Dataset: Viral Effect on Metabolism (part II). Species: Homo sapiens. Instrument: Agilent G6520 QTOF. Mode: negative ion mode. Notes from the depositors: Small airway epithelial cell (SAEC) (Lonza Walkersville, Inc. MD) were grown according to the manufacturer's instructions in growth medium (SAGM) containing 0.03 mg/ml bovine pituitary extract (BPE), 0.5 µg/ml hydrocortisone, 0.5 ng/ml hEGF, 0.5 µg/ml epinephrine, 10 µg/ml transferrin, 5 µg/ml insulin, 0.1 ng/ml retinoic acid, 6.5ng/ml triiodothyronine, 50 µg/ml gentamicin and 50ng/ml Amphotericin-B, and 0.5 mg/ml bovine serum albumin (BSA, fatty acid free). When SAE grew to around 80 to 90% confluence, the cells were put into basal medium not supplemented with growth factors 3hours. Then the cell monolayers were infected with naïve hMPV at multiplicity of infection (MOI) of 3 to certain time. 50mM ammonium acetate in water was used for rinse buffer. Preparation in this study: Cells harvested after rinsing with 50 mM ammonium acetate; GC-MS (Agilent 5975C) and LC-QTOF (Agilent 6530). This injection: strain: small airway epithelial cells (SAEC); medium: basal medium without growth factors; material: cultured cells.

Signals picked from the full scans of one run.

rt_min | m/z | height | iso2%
3.06 | 330.979 | 2.8e3 | -
3.06 | 483.132 | 1.2e3 | -
3.08 | 474.261 | 2.6e3 | -
3.08 | 792.378 | 2.5e3 | -
3.08 | 395.388 | 2.3e3 | -
3.08 | 394.974 | 2.3e3 | -
3.08 | 381.081 | 1.9e3 | -
3.08 | 741.189 | 1.5e3 | -
3.08 | 539.140 | 1.4e3 | -
3.08 | 253.019 | 1.2e3 | -
3.08 | 448.257 | 1.0e3 | -
3.08 | 153.017 | 9.8e2 | -
3.08 | 174.059 | 9.8e2 | -
3.10 | 681.314 | 2.8e3 | -
3.10 | 279.038 | 2.0e3 | -
3.10 | 285.045 | 1.9e3 | -
3.10 | 344.981 | 1.6e3 | -
3.10 | 793.378 | 1.2e3 | -
3.11 | 283.029 | 1.9e3 | -
3.13 | 250.145 | 2.4e3 | -
3.13 | 257.047 | 1.4e3 | -
3.13 | 381.368 | 1.2e3 | -
3.15 | 439.085 | 1.3e3 | -
3.15 | 361.007 | 1.1e3 | -
3.16 | 125.015 | 1.1e3 | -
3.16 | 275.106 | 1.1e3 | -
3.18 | 391.357 | 1.5e3 | -
3.18 | 400.102 | 1.1e3 | -
3.18 | 431.094 | 1.0e3 | -
3.18 | 287.102 | 1.0e3 | -
3.20 | 645.315 | 1.1e3 | -
3.20 | 448.251 | 1.1e3 | -
3.20 | 269.248 | 1.1e3 | -
3.23 | 321.179 | 1.8e3 | -
3.23 | 112.985 | 1.1e3 | -
3.25 | 183.014 | 3.6e3 | -
3.25 | 233.045 | 2.6e3 | -
3.25 | 339.325 | 2.6e3 | -
3.25 | 405.108 | 2.0e3 | -
3.25 | 342.268 | 1.5e3 | -
